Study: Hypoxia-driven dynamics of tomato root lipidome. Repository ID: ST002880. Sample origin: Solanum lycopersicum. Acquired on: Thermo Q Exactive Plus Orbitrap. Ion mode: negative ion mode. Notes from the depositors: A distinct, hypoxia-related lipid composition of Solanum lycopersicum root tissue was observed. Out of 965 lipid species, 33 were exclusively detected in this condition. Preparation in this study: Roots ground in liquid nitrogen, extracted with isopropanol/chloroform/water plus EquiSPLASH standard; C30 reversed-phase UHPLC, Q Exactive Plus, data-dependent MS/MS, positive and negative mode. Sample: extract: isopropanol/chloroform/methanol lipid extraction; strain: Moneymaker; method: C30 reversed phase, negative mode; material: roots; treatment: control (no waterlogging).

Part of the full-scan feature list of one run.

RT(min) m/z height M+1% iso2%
24.46 187.888 1.7e5 - -
24.46 184.889 1.6e5 - -
24.46 160.892 1.5e5 - -
24.46 188.887 1.5e5 - -
24.46 145.930 1.3e5 - -
24.46 160.917 1.2e5 - -
24.46 212.849 1.2e5 - -
24.46 189.888 1.1e5 - -
24.46 258.901 1.1e5 - -
24.46 161.893 1.1e5 - -
24.46 192.890 9.9e4 - -
24.46 186.887 9.8e4 - -
24.46 136.890 9.4e4 - -
24.46 209.849 8.0e4 - -
24.46 222.030 7.7e4 - -
24.46 158.892 7.7e4 - -
24.46 299.919 7.5e4 - -
24.46 210.848 7.3e4 - -
24.46 173.868 6.9e4 - -
24.46 332.827 6.8e4 - -
24.46 164.894 6.8e4 - -
24.46 200.858 6.2e4 - -
24.46 271.016 5.9e4 - -
24.46 101.923 5.5e4 - -
24.46 194.883 5.1e4 - -
24.46 157.900 5.0e4 - -
24.49 148.938 9.6e4 - -
24.49 720.456 9.4e4 87 -
24.49 208.848 6.2e4 - -
24.49 885.683 6.0e4 - -
24.52 206.850 6.8e4 - -
24.54 989.580 6.6e4 51 -
24.57 237.080 8.5e4 - -
24.57 793.656 7.4e4 - -
24.57 839.663 5.8e4 - -
24.60 437.206 1.4e5 39 -
24.62 551.199 2.6e5 27 -
24.62 926.686 1.1e5 62 -
24.62 127.039 9.6e4 - -
24.65 383.259 4.0e5 - -
24.65 415.224 2.3e5 27 -
24.65 597.189 1.8e5 38 -
24.65 726.662 1.0e5 42 -
24.65 112.998 8.0e4 - -
24.65 124.990 7.0e4 - -
24.65 236.930 6.0e4 - -
24.68 113.024 1.5e5 - -
24.68 997.748 1.4e5 64 -
24.68 845.651 6.3e4 - -
24.77 738.662 3.4e5 47 16
24.77 239.060 2.1e5 - -
24.77 313.079 2.0e5 - -
24.77 165.040 1.9e5 - -
24.78 117.018 5.1e5 - -
24.78 131.034 4.1e5 - -
24.78 176.912 1.2e5 - -
24.78 223.028 8.3e4 - -
24.78 105.018 6.8e4 - -
24.85 828.649 3.5e5 53 14
24.88 551.199 2.5e5 26 -
24.88 236.083 2.1e5 - -
24.88 114.933 2.0e5 - -
24.88 597.189 1.9e5 44 -
24.88 148.918 1.8e5 - -
24.88 134.921 6.7e4 - -
24.88 173.925 5.9e4 - -
24.88 433.369 5.3e4 - -
24.90 942.718 2.5e5 69 20
24.90 160.973 2.1e5 - -
24.90 112.987 2.0e5 - -
24.90 117.918 1.7e5 - -
24.90 106.917 8.6e4 - -
24.93 342.855 1.9e5 - -
24.93 218.878 1.5e5 - -
24.93 332.827 8.7e4 - -
24.93 210.916 7.4e4 - -
24.93 186.887 7.0e4 - -
24.93 284.867 6.7e4 - -
24.93 164.895 6.6e4 - -
24.93 287.866 6.4e4 - -
24.93 173.868 5.4e4 - -
24.93 180.883 5.3e4 - -
24.96 118.923 3.5e5 - -
24.96 216.879 2.4e5 - -
24.96 142.928 1.8e5 - -
24.96 341.857 1.6e5 - -
24.96 271.016 1.1e5 - -
24.96 127.039 1.0e5 - -
24.96 980.769 9.6e4 - -
24.96 193.038 7.9e4 - -
24.96 299.919 7.8e4 - -
24.96 343.853 6.0e4 - -
24.99 248.960 5.1e5 6 -
24.99 224.880 1.6e5 - -
24.99 290.866 1.3e5 - -
24.99 251.885 8.1e4 - -
24.99 643.179 8.0e4 - -
24.99 319.873 7.8e4 - -
24.99 160.978 7.5e4 - -
24.99 288.865 7.4e4 - -
24.99 329.902 6.8e4 - -
24.99 192.890 6.7e4 - -
24.99 257.909 6.4e4 - -
24.99 241.856 6.1e4 - -
24.99 101.923 5.7e4 - -
24.99 294.950 5.6e4 - -
24.99 193.879 5.5e4 - -
24.99 194.878 5.1e4 - -
25.01 222.878 3.9e5 - -
25.01 156.980 3.7e5 - -
25.01 220.877 2.7e5 - -
25.01 112.945 2.4e5 - -
25.01 190.888 2.2e5 - -
25.01 221.878 1.6e5 - -
25.01 145.930 1.3e5 - -
25.01 213.910 1.3e5 - -
25.01 187.888 1.3e5 - -
25.01 180.972 1.2e5 - -
25.01 258.901 1.1e5 - -
25.01 184.889 9.7e4 - -
25.01 197.963 8.5e4 - -
25.01 228.994 8.3e4 - -
25.01 340.860 7.3e4 - -
25.01 172.097 7.3e4 - -
25.01 200.858 7.2e4 - -
25.01 336.856 7.1e4 - -
25.01 158.892 7.0e4 - -
25.01 927.730 6.7e4 70 -
25.01 170.832 6.6e4 - -
25.01 189.888 6.5e4 - -
25.01 196.878 5.8e4 - -
25.01 111.007 5.7e4 - -
25.01 206.883 5.0e4 - -
25.04 219.878 2.4e5 - -
25.04 112.981 2.0e5 - -
25.04 189.920 1.9e5 - -
25.04 437.206 1.6e5 32 -
25.04 159.893 1.2e5 - -
25.04 188.887 1.0e5 - -
25.04 407.169 1.0e5 - -
25.04 583.137 5.7e4 - -
25.09 134.893 3.8e5 - -
25.09 113.023 3.2e5 - -
25.09 212.849 1.4e5 - -
25.09 209.849 1.3e5 - -
25.09 210.848 1.1e5 - -
25.09 136.890 1.1e5 - -
25.09 206.850 1.1e5 - -
25.09 208.848 8.6e4 - -
25.09 214.846 6.1e4 - -
25.17 752.678 1.4e5 - -
25.21 885.683 4.8e5 60 19
25.23 842.664 6.3e4 62 -
25.24 859.667 2.2e5 62 -
25.24 127.039 1.0e5 - -
25.27 239.060 4.7e5 - -
25.27 165.040 3.2e5 - -
25.27 313.079 2.8e5 - -
25.27 235.085 2.2e5 - -
25.27 223.028 1.5e5 - -
25.27 407.169 1.4e5 - -
25.27 196.878 1.2e5 - -
25.27 194.878 8.4e4 - -
25.27 158.892 8.3e4 - -
25.27 193.879 8.2e4 - -
25.27 284.867 6.8e4 - -
25.27 210.916 6.8e4 - -
25.27 198.880 6.2e4 - -
25.27 190.880 6.1e4 - -
25.27 193.931 6.1e4 - -
25.27 195.879 5.9e4 - -
25.30 271.016 1.5e5 - -
25.30 190.928 5.2e4 - -
25.33 145.050 3.9e5 - -
25.33 290.866 1.2e5 - -
25.33 740.678 8.7e4 54 -
25.33 241.856 8.1e4 - -
25.33 319.873 7.3e4 - -
25.33 289.866 5.5e4 - -
25.35 113.023 2.6e5 - -
25.35 112.988 2.5e5 - -
25.38 117.935 4.8e5 - -
25.38 193.027 7.0e4 - -
25.43 163.839 5.7e4 - -
25.46 145.050 3.9e5 - -
25.46 112.980 2.4e5 - -
25.49 112.980 2.2e5 - -
25.49 165.836 5.7e4 - -
25.49 173.868 5.2e4 - -
25.51 117.935 4.7e5 - -
25.51 183.897 1.0e5 - -
25.51 319.873 8.2e4 - -
25.51 280.898 7.0e4 - -
25.51 170.832 6.9e4 - -
25.51 332.827 5.8e4 - -
25.51 243.853 5.6e4 - -
25.51 286.865 5.5e4 - -
25.54 112.946 2.4e5 - -
25.54 197.963 1.1e5 - -
25.54 251.885 8.4e4 - -
25.54 329.902 6.1e4 - -
25.57 551.199 2.5e5 29 -
25.57 597.189 1.7e5 39 -
25.57 437.206 1.6e5 42 -
25.57 643.179 6.7e4 67 -
25.57 294.950 5.4e4 - -
25.60 113.023 2.8e5 - -
25.60 885.683 2.7e5 59 19
25.62 873.683 9.0e4 45 -
25.68 313.079 4.2e5 - -
25.68 165.040 3.7e5 - -
25.68 223.028 2.4e5 - -
25.68 285.065 1.1e5 - -
25.68 241.056 6.9e4 - -
25.68 149.008 6.2e4 - -
25.68 195.991 5.5e4 - -
25.68 315.075 5.2e4 - -
25.76 113.023 2.8e5 - -
25.76 868.680 8.5e4 - -
25.78 112.944 1.5e5 - -
25.78 722.471 8.6e4 83 -
25.78 178.858 7.7e4 - -
25.78 196.854 7.6e4 - -
25.78 190.855 5.1e4 - -
25.81 188.887 4.1e5 - -
25.81 187.888 3.8e5 - -
25.81 113.925 3.7e5 - -
25.81 184.889 3.2e5 11 65
25.81 159.893 3.1e5 - -
25.81 133.922 2.9e5 - -
25.81 160.892 2.9e5 - -
25.81 114.933 2.9e5 - -
25.81 271.016 2.7e5 - -
25.81 142.928 2.5e5 - -
25.81 206.850 2.4e5 - -
25.81 196.878 2.4e5 - -
25.81 136.890 2.4e5 - -
25.81 101.932 2.3e5 - -
25.81 290.866 2.2e5 - -
25.81 117.918 2.1e5 - -
25.81 192.890 2.1e5 - -
25.81 189.888 2.0e5 - -
25.81 161.893 2.0e5 - -
25.81 194.878 1.8e5 - -
25.81 193.879 1.8e5 - -
25.81 190.880 1.7e5 - -
25.81 164.894 1.6e5 - -
25.81 214.851 1.6e5 - -
25.81 130.928 1.6e5 - -
25.81 160.917 1.5e5 - -
25.81 280.898 1.5e5 - -
25.81 164.888 1.5e5 - -
25.81 336.856 1.3e5 - -
25.81 198.880 1.3e5 - -
25.81 180.859 1.3e5 - -
25.81 195.879 1.2e5 - -
25.81 211.850 1.2e5 - -
25.81 168.835 1.1e5 - -
25.81 192.878 1.1e5 - -
25.81 135.894 1.1e5 - -
25.81 162.887 9.3e4 - -
25.81 157.900 8.7e4 - -
25.81 243.853 8.5e4 - -
25.81 161.889 8.5e4 - -
25.81 334.855 8.3e4 - -
25.81 200.858 7.9e4 - -
25.81 333.856 7.7e4 - -
25.81 292.868 7.7e4 - -
25.81 174.860 7.5e4 - -
25.81 330.857 7.3e4 - -
25.81 180.883 7.3e4 - -
25.81 194.883 6.8e4 - -
25.81 101.923 6.7e4 - -
25.81 176.858 6.6e4 - -
25.81 178.882 6.6e4 - -
25.81 112.997 6.5e4 - -
25.81 194.853 5.9e4 - -
25.81 178.888 5.9e4 - -
25.81 160.888 5.8e4 - -
25.81 174.884 5.5e4 - -
25.81 129.878 5.4e4 - -
25.81 332.827 5.3e4 - -
25.81 293.049 5.1e4 - -
25.81 338.858 5.1e4 - -
25.84 597.189 1.7e5 42 -
25.84 319.873 1.1e5 - -
25.84 286.865 7.0e4 - -
25.84 643.179 6.9e4 - -
25.84 173.868 6.0e4 - -
25.84 198.921 5.0e4 - -
25.86 899.698 1.8e5 55 -
25.86 251.885 8.0e4 - -
25.86 248.849 6.8e4 - -
25.89 551.199 3.3e5 25 -
25.89 197.963 2.8e5 - -
25.89 163.839 1.4e5 - -
25.89 170.832 1.2e5 - -
25.89 165.836 1.1e5 - -
25.89 241.856 1.1e5 - -
25.89 154.973 8.5e4 - -
25.89 172.829 8.3e4 - -
25.89 195.024 7.1e4 - -
25.89 294.950 6.9e4 - -
25.89 246.852 5.6e4 - -
25.89 190.859 5.5e4 - -
25.89 329.902 5.4e4 - -
25.89 192.855 5.4e4 - -
25.89 146.965 5.1e4 - -
25.94 887.699 3.0e5 62 -
25.94 856.680 6.0e4 - -
25.94 111.007 5.4e4 - -
26.00 313.079 4.1e5 - -
26.00 165.040 3.7e5 - -
26.00 223.028 2.2e5 - -
26.00 240.059 9.2e4 - -
26.00 359.084 8.5e4 - -
26.00 285.065 6.7e4 - -
26.03 314.078 6.9e4 - -
26.05 112.998 8.0e4 - -
26.08 116.920 4.9e5 - -
26.08 112.980 2.3e5 - -
26.08 437.206 1.4e5 - -
26.11 112.980 2.3e5 - -
26.21 113.023 2.8e5 - -
26.21 882.696 1.3e5 48 -
26.24 214.851 2.3e5 - -
26.24 211.850 1.5e5 - -
26.24 180.859 1.4e5 - -
26.24 336.856 1.2e5 - -
26.24 178.858 1.2e5 - -
26.24 333.856 8.4e4 - -
26.24 196.854 7.9e4 - -
26.24 723.479 7.6e4 81 -
26.24 213.847 7.2e4 - -
26.24 338.858 6.3e4 - -
26.24 330.857 6.3e4 - -
26.26 117.927 5.1e5 - -
26.26 221.878 5.1e5 - -
26.26 224.880 5.0e5 - -
26.26 218.877 5.0e5 - -
26.26 190.888 4.9e5 - -
26.26 145.923 4.5e5 9 -
26.26 118.923 3.9e5 - -
26.26 136.890 3.9e5 - -
26.26 196.878 3.6e5 - -
26.26 210.848 3.6e5 - -
26.26 209.849 3.5e5 - -
26.26 206.850 3.2e5 - -
26.26 187.888 3.1e5 - -
26.26 188.887 3.1e5 - -
26.26 184.889 2.9e5 - -
26.26 208.848 2.3e5 - -
26.26 156.894 2.2e5 - -
26.26 194.878 2.1e5 - -
26.26 193.879 2.1e5 - -
26.26 186.887 1.8e5 - -
26.26 192.890 1.8e5 - -
26.26 190.880 1.8e5 - -
26.26 214.846 1.7e5 - -
26.26 164.888 1.6e5 - -
26.26 213.910 1.6e5 - -
26.26 189.888 1.5e5 - -
26.26 135.894 1.5e5 - -
26.26 198.880 1.5e5 - -
26.26 192.878 1.5e5 18 -
26.26 118.926 1.4e5 - -
26.26 258.901 1.3e5 - -
26.26 195.879 1.1e5 23 -
26.26 161.889 1.1e5 - -
26.26 131.914 1.1e5 - -
26.26 174.860 1.0e5 - -
26.26 177.859 1.0e5 - -
26.26 162.887 9.7e4 - -
26.26 157.900 9.2e4 - -
26.26 334.855 8.6e4 - -
26.26 118.935 8.5e4 - -
26.26 195.024 8.3e4 - -
26.26 158.889 8.2e4 - -
26.26 200.858 7.6e4 - -
26.26 320.060 7.2e4 - -
26.26 150.889 7.1e4 - -
26.26 212.845 6.6e4 - -
26.26 160.888 6.6e4 - -
26.26 146.897 6.3e4 - -
26.26 160.990 5.6e4 - -
26.26 119.923 5.4e4 - -
26.26 182.856 5.4e4 - -
26.26 211.846 5.2e4 - -
26.26 335.856 5.1e4 - -
26.26 214.909 5.0e4 - -
26.29 913.714 4.4e5 62 -
26.29 313.079 4.0e5 - -
26.29 165.040 3.2e5 - -
26.29 223.028 1.9e5 - -
26.29 359.084 9.6e4 - -
26.29 285.065 8.4e4 - -
26.29 246.852 7.0e4 - -
26.35 887.699 8.9e4 - -
26.40 437.206 1.6e5 29 -
26.43 112.945 2.3e5 - -
